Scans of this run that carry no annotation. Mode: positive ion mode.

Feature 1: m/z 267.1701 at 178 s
top, > 50 %: 211.1272 | high, 15–50 %: 110.0805 122.0808 123.0910 124.0945 209.1616 237.1546 239.1696 267.1714 | mid, 4–15 %: 138.0969 139.1064 141.0749 156.0907 165.1191 183.1289 210.1604 221.1591 238.1554

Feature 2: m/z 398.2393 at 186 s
top, > 50 %: 223.1744 | high, 15–50 %: 110.0810 178.1512 | mid, 4–15 %: 128.0940 138.0806 138.1139 156.0910 179.1521 185.1128 206.1450 207.0381 217.1019 224.1820 230.1643 251.1709 261.1675 269.1855 286.1635

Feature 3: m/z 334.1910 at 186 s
top, > 50 %: 159.1262 | high, 15–50 %: 105.0440 | mid, 4–15 %: 114.1053 129.1122 136.9407 148.0704 149.0857 155.1008 157.1219 160.1259 173.1109 173.1459 189.1023 190.1279 207.1306 216.1377 246.1652 317.0237

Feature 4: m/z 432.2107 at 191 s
top, > 50 %: 189.1017 | high, 15–50 %: 173.0724 190.1060 | mid, 4–15 %: 127.0971 130.1119 141.1075 145.0699 171.0959 180.0919 185.1083 187.0891 199.0862 213.1020 231.1172 328.1707 369.2212 387.2296 396.2477

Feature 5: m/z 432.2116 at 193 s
top, > 50 %: 189.1032 | mid, 4–15 %: 145.0729 171.0869 173.0703 183.1395 190.1030 198.1037 199.0884 218.1108 241.1180 258.1791 272.1784 387.2365 388.2355 | low, ≤ 4 %: 114.0644 124.0839 158.1079 304.1901

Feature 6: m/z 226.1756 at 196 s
top, > 50 %: 125.0803 209.1471 | high, 15–50 %: 110.0795 141.0795 154.0889 181.1515 202.9868 210.1503 | mid, 4–15 %: 95.0643 100.0334 112.0907 131.0945 136.1294 153.0803 166.9611 176.0349 203.9942 212.9657

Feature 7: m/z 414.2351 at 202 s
top, > 50 %: 244.1512 | high, 15–50 %: 127.0980 141.1127 143.0941 147.0916 155.0959 171.0889 189.1036 211.1238 301.1795 414.2385 | mid, 4–15 %: 129.1142 130.0612 169.1081 190.1052 217.1335 226.1388 245.1543

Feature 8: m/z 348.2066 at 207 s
top, > 50 %: 173.1438 | high, 15–50 %: 147.0909 152.0712 | mid, 4–15 %: 99.0535 101.0740 110.0818 128.0776 148.0754 153.0788 175.1235 201.1419 210.1137 212.1287 249.1654 249.8981 252.0264 265.1520 291.1635

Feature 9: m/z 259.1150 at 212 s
top, > 50 %: 121.0874 149.0846 167.0958 195.0944 213.1061 | high, 15–50 %: 168.0971 196.0916 259.1150 | mid, 4–15 %: 110.0766 112.1004 128.0836 135.9867 136.0852 175.1398 176.0970 225.0379 225.1384 241.1072

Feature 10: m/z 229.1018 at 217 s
top, > 50 %: 141.0770 | high, 15–50 %: 142.0802 169.0758 | mid, 4–15 %: 113.0800 136.1053 137.0865 140.0868 145.0740 151.0654 183.0909 184.0940 184.9767 195.0598 196.0923 210.1760 211.0876 212.0955 212.9665

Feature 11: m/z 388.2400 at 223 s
top, > 50 %: 179.1334 207.1305 304.1936 | high, 15–50 %: 209.1481 305.1916 | mid, 4–15 %: 125.0829 127.1004 180.1369 183.1719 208.1328 226.1743 238.1811 256.1556 260.1417 292.1949 316.1883 334.2103 352.2227

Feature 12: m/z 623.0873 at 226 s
top, > 50 %: 540.0533 623.0861 | high, 15–50 %: 394.0050 414.0129 456.0277 476.0353 478.0319 558.0665 | mid, 4–15 %: 287.9734 289.9686 290.9511 331.9825 351.9885 373.9954 396.0027 416.0081 458.0232 541.0584

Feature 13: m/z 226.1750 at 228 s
top, > 50 %: 125.0801 209.1472 | high, 15–50 %: 154.0868 | mid, 4–15 %: 112.0850 126.0907 136.1228 153.0792 181.1507 182.1499 210.1533 226.1766 | low, ≤ 4 %: 98.1064 109.0855 139.1022 155.0899 181.1142 207.1342 211.1458

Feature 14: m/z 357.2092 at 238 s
top, > 50 %: 187.1232 | high, 15–50 %: 127.0984 143.0926 147.0708 155.0967 164.0951 164.1182 244.1521 259.1581 | mid, 4–15 %: 130.0653 144.0879 171.0924 184.0892 188.1233 225.1508 226.1425 257.1356 286.1736

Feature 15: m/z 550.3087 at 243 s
top, > 50 %: 209.1476 514.2823 | high, 15–50 %: 179.1354 207.1304 304.1907 334.2055 436.2424 496.2796 515.2844 532.2901 | mid, 4–15 %: 238.1747 268.1910 394.2381 412.2339 460.2490 467.2829 478.2647 497.2648

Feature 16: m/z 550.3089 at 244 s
top, > 50 %: 209.1484 304.1903 514.2861 | high, 15–50 %: 179.1365 195.1704 207.1322 226.1785 238.1728 334.2086 412.2454 436.2460 496.2675 515.2927 532.2920 533.3054 | mid, 4–15 %: 346.2080 466.2674 478.2608

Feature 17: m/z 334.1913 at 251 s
top, > 50 %: 159.1253 | high, 15–50 %: 105.0436 | mid, 4–15 %: 99.0167 103.0683 109.1091 113.0903 114.0999 130.0580 138.1028 149.0686 159.0774 173.0529 179.9161 185.1151 187.0883 199.0734 216.1268 239.1261

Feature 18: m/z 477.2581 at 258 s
top, > 50 %: 187.1245 | high, 15–50 %: 133.0728 188.1231 227.0862 | mid, 4–15 %: 142.0974 152.0975 169.1124 189.1085 199.0864 215.1217 219.0934 226.1056 231.0870 257.0097 298.1641 344.1811 458.2615 474.2621

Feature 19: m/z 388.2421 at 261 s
top, > 50 %: 179.1333 304.1941 | high, 15–50 %: 207.1320 209.1458 305.1998 | mid, 4–15 %: 125.0786 155.0933 180.1378 187.1242 210.1527 217.1377 226.1727 238.1712 308.1552 316.1929 334.2043 352.2161 388.2437

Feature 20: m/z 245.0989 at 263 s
top, > 50 %: 113.0449 | high, 15–50 %: 96.0161 99.0619 | mid, 4–15 %: 95.0316 97.0358 114.0489 120.0916 128.0846 135.0689 139.0608 150.0747 153.0730 156.0927 180.1235 183.0499 185.1274 211.1699 227.1702

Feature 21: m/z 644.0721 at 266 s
top, > 50 %: 365.8932 | high, 15–50 %: 285.9232 347.8809 | mid, 4–15 %: 198.0930 249.8968 267.9115 268.9171 348.8878 350.8858 366.8982 367.9153 368.9040 370.9008 420.8354 445.8646 496.2094 579.7924 644.0798

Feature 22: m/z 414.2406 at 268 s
top, > 50 %: 120.9756 | high, 15–50 %: 189.1054 318.9278 414.2415 | mid, 4–15 %: 110.0798 149.0689 155.0928 181.1099 209.1127 218.9625 223.1371 226.1393 243.1663 265.1625 268.1491 280.1653 309.1574 336.9430

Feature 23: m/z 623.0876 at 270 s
top, > 50 %: 540.0539 623.0881 | high, 15–50 %: 394.0049 456.0284 476.0367 478.0323 558.0667 | mid, 4–15 %: 269.9621 289.9687 331.9827 351.9914 414.0134 416.0101 458.0234 479.0286 541.0573 | low, ≤ 4 %: 290.9536 353.9854

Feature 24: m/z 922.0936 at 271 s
top, > 50 %: 922.0971 | high, 15–50 %: 350.9254 430.8965 | mid, 4–15 %: 416.9001 434.0013 445.8653 448.9101 528.8708 531.9789 | low, ≤ 4 %: 240.9554 331.1626 347.8797 354.0218 362.8650 363.8943 451.8988 530.8882 534.3315

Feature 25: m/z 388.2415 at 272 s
top, > 50 %: 179.1348 209.1480 304.1959 | high, 15–50 %: 207.1299 305.1937 316.1853 | mid, 4–15 %: 109.0337 125.0796 129.0716 136.0936 141.0954 177.1262 191.1323 213.1526 238.0658 238.1715 334.2070 352.2256

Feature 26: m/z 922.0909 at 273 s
top, > 50 %: 430.8984 922.0925 | high, 15–50 %: 350.9268 | mid, 4–15 %: 218.9614 285.9077 332.9194 340.2344 434.0074 436.7215 445.2959 445.8604 481.2503 482.7318 524.2866 528.8698 531.9830 790.0562 871.4839

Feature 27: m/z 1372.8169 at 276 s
top, > 50 %: 196.9799 294.9627 392.9539 490.9409 | high, 15–50 %: 588.9296 | mid, 4–15 %: 117.0011 283.1069 296.9729 303.1913 388.2435 393.9511 490.2611 577.0558 585.7800 590.9395 686.9072 784.8737 980.8525

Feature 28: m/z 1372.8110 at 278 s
top, > 50 %: 196.9775 294.9641 392.9492 490.9404 | high, 15–50 %: 588.9127 686.9128 | mid, 4–15 %: 185.1111 186.1177 279.0776 283.1059 381.0867 388.2518 456.2582 490.1097 492.9341 610.8995 784.9039 882.8668

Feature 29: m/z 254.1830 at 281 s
top, > 50 %: 167.1328 195.1295 | high, 15–50 %: 194.1470 196.1346 254.1850 | mid, 4–15 %: 98.0688 125.0825 126.0870 127.0526 150.1041 154.0883 155.0965 166.1484 168.1316 | low, ≤ 4 %: 122.1017 172.9715 220.1308 237.1680

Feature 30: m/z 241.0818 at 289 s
top, > 50 %: 143.0957 | high, 15–50 %: 166.1122 212.1212 | mid, 4–15 %: 98.0697 98.9941 110.0857 115.0974 128.0705 143.0481 144.0847 144.9730 167.1115 170.0789 172.9596 181.0782 196.1253 213.1288

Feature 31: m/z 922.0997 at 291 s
top, > 50 %: 922.0919 | high, 15–50 %: 430.9025 445.8671 | mid, 4–15 %: 185.1113 196.9749 347.8839 350.9267 400.9479 416.1980 416.9015 428.2153 436.1197 443.8615 472.2523 473.2908 578.2983 628.2772 790.0695

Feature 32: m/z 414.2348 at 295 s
top, > 50 %: 120.9768 171.0929 244.1504 | high, 15–50 %: 127.0972 141.1136 143.0946 147.0891 155.0995 169.1139 189.1068 226.1376 256.9655 268.1488 301.1784 339.1976 414.2373 | mid, 4–15 %: 156.0943 311.1976

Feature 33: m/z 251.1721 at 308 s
top, > 50 %: 110.0812 | high, 15–50 %: 167.1310 176.0823 178.1494 195.1308 251.1757 | mid, 4–15 %: 111.0828 148.0735 149.1124 166.0671 166.1125 177.0907 179.1550 192.1247 194.1416 233.1608 234.1039 234.1460

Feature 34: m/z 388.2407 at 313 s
top, > 50 %: 179.1333 209.1461 304.1929 | high, 15–50 %: 180.1356 207.1306 305.1929 | mid, 4–15 %: 125.0797 147.0904 153.0798 181.1494 208.1359 210.1493 226.1725 238.1770 334.2069 335.2106 388.2449 | low, ≤ 4 %: 124.0844

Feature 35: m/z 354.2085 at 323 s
top, > 50 %: 211.1265 | high, 15–50 %: 141.1179 324.1913 354.2084 | mid, 4–15 %: 102.0946 128.0501 140.0832 141.0822 146.9737 161.0545 165.1171 192.9910 195.1261 203.9192 257.0462 258.9954 291.1223 330.2484

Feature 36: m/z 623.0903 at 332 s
top, > 50 %: 540.0539 623.0870 | high, 15–50 %: 394.0046 414.0141 456.0281 476.0368 478.0319 558.0645 | mid, 4–15 %: 269.9634 289.9682 291.9655 331.9834 333.9791 351.9892 373.9989 416.0093 458.0235 541.0577

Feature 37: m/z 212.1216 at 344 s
top, > 50 %: 125.0812 195.0934 | high, 15–50 %: 186.0838 | mid, 4–15 %: 98.0671 123.9687 134.1000 138.1128 151.1023 154.0871 154.9500 157.0992 158.9943 168.0734 169.0754 170.0811 184.1000 194.1022 202.9976

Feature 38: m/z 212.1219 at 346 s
top, > 50 %: 125.0812 | high, 15–50 %: 153.0781 195.0949 | mid, 4–15 %: 118.0714 123.0122 123.0543 125.1073 168.0682 170.0913 186.0832 202.9830 | low, ≤ 4 %: 126.0910 127.0851 143.0754 148.9484 167.1275 184.1251 187.0824

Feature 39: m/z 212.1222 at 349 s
top, > 50 %: 125.0816 | high, 15–50 %: 195.0934 | mid, 4–15 %: 126.0842 153.0784 186.0808 196.0933 202.9864 | low, ≤ 4 %: 95.0951 97.0806 110.0731 115.9309 130.9332 144.1102 154.0882 166.9630

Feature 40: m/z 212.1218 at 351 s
top, > 50 %: 125.0809 | high, 15–50 %: 195.0919 | mid, 4–15 %: 110.0821 126.0858 153.0798 154.0882 196.0936 | low, ≤ 4 %: 116.0818 166.9595 168.0810 186.0830

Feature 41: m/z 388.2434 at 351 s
top, > 50 %: 179.1323 209.1474 304.1933 | high, 15–50 %: 125.0840 130.0589 181.1478 207.1325 238.1721 306.2090 334.2048 | mid, 4–15 %: 169.0718 180.1356 182.1475 199.1302 210.1512 241.1066 306.0812 388.2485

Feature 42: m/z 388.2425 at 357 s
top, > 50 %: 209.1470 238.1771 304.1920 | high, 15–50 %: 179.1340 181.1483 207.1304 211.1638 306.2108 | mid, 4–15 %: 112.0860 130.0597 154.0857 180.1356 239.1783 240.1976 241.1012 305.2041 354.2286 388.2411

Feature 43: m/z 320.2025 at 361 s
top, > 50 %: 261.1468 | high, 15–50 %: 216.1187 233.1521 262.1571 320.2006 | mid, 4–15 %: 99.0802 107.0622 110.0826 113.0812 146.0836 155.0936 186.1338 192.1154 203.1072 234.1510 235.1579 241.1431 303.1645

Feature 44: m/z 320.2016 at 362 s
top, > 50 %: 261.1490 | high, 15–50 %: 233.1491 262.1524 | mid, 4–15 %: 127.0501 136.0888 155.0928 162.0730 166.1142 173.1446 174.0703 186.1040 188.1243 189.1100 191.0901 216.1226 234.1509 238.0866 303.1910

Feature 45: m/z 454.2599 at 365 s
top, > 50 %: 136.0733 | high, 15–50 %: 245.1481 268.1297 370.2103 | mid, 4–15 %: 127.0961 137.0738 189.1005 229.1605 273.1574 275.1668 286.1579 304.1913 324.7000 371.2154 372.2192 400.2222 401.2277 418.2274

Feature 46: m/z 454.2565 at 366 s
top, > 50 %: 136.0736 | high, 15–50 %: 245.1505 268.1262 275.1622 292.1909 304.1953 370.2090 400.2213 | mid, 4–15 %: 137.0718 146.0735 152.0922 229.1537 257.1439 273.1508 276.1607 358.2173 371.2137 436.2522

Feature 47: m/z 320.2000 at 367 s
top, > 50 %: 261.1467 | high, 15–50 %: 216.1207 233.1487 262.1494 320.2002 | mid, 4–15 %: 98.0674 107.0568 136.0887 155.0935 188.1232 303.1730 | low, ≤ 4 %: 134.0715 146.0737 186.1085 217.1255 219.0951 234.1495 263.1545

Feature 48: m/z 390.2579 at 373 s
top, > 50 %: 181.1491 209.1452 238.1763 306.2102 | high, 15–50 %: 179.1313 207.1292 210.1511 211.1646 304.1944 307.2124 336.2219 | mid, 4–15 %: 127.0969 136.0751 228.1928 239.1782 268.1228 354.2280 388.2393

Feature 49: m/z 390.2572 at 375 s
top, > 50 %: 179.1346 181.1485 209.1460 238.1776 306.2112 | high, 15–50 %: 207.1326 211.1624 239.1784 304.1939 334.2050 336.2215 354.2357 | mid, 4–15 %: 136.0700 183.1658 210.1500 226.1813 307.2152 318.2019

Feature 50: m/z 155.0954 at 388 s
top, > 50 %: 155.0959 | high, 15–50 %: 127.0984 | mid, 4–15 %: 99.1025 120.9937 125.9732 128.1013 153.0889 | low, ≤ 4 %: 123.0478

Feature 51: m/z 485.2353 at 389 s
top, > 50 %: 225.1056 | high, 15–50 %: 243.1202 | mid, 4–15 %: 114.0984 132.0811 143.1326 155.0993 167.1012 197.1078 209.1057 226.1137 226.1779 227.0785 227.1102 245.1287 260.0872 391.8699 414.2347 419.2689

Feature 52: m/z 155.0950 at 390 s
top, > 50 %: 155.0953 | high, 15–50 %: 127.0969 | mid, 4–15 %: 128.1014 | low, ≤ 4 %: 109.0751 114.0463 138.0663 153.0735

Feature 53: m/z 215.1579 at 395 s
top, > 50 %: 155.0939 | high, 15–50 %: 156.0999 | mid, 4–15 %: 111.0536 116.0835 117.0853 127.1001 128.0952 133.0975 135.1121 137.0850 142.0987 144.0894 167.9537 169.0724 187.1435 197.1022 202.9280 213.1251

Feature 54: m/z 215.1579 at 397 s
top, > 50 %: 155.0938 | high, 15–50 %: 127.0981 | mid, 4–15 %: 116.0838 156.0993 187.1410 | low, ≤ 4 %: 113.0846 119.0836 121.0521 121.0848 161.0802 171.0946 195.0895

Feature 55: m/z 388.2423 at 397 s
top, > 50 %: 179.1334 181.1510 209.1483 304.1929 306.2088 | high, 15–50 %: 125.0819 207.1298 211.1656 238.1751 305.1985 334.2093 388.2390 | mid, 4–15 %: 112.0649 180.1349 208.1300 335.2028 336.2154 354.2409

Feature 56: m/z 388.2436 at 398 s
top, > 50 %: 209.1471 304.1906 | high, 15–50 %: 179.1345 181.1489 207.1313 211.1624 238.1774 306.2097 334.2091 | mid, 4–15 %: 127.0987 154.0923 182.1559 191.1375 201.1244 210.1480 305.2013 336.2183 354.2335

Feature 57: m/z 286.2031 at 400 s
top, > 50 %: 155.0961 183.1672 | high, 15–50 %: 184.1662 189.1407 | mid, 4–15 %: 127.0967 163.0918 171.0927 171.1274 179.1187 209.1478 210.1467 211.1711 227.1564 229.0706 237.1441 245.0258 265.1013 269.1367

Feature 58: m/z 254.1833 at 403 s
top, > 50 %: 195.1295 | high, 15–50 %: 155.0936 167.1362 196.1342 | mid, 4–15 %: 102.0891 125.0823 127.0996 156.1089 194.1441 | low, ≤ 4 %: 100.0447 100.0840 146.0402 165.0727 168.1382 176.1260 195.1952 235.0852 254.1822

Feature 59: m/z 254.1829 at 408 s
top, > 50 %: 195.1299 | high, 15–50 %: 167.1320 | mid, 4–15 %: 98.0696 125.0823 194.1449 196.1323 254.1834 | low, ≤ 4 %: 168.1372

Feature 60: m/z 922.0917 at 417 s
top, > 50 %: 922.0989 | high, 15–50 %: 348.1041 | mid, 4–15 %: 155.0943 214.1351 215.1567 236.0993 262.9010 406.8466 422.8234 448.2420 467.9900 474.3040 501.1355 607.0353 648.7483 695.4001 827.3755 835.6545

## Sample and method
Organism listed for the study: Colostethus panamansis
Instrument: maXis
Medium: R2A broth
Setting: dorsal skin
Extract: ethyl acetate
Title: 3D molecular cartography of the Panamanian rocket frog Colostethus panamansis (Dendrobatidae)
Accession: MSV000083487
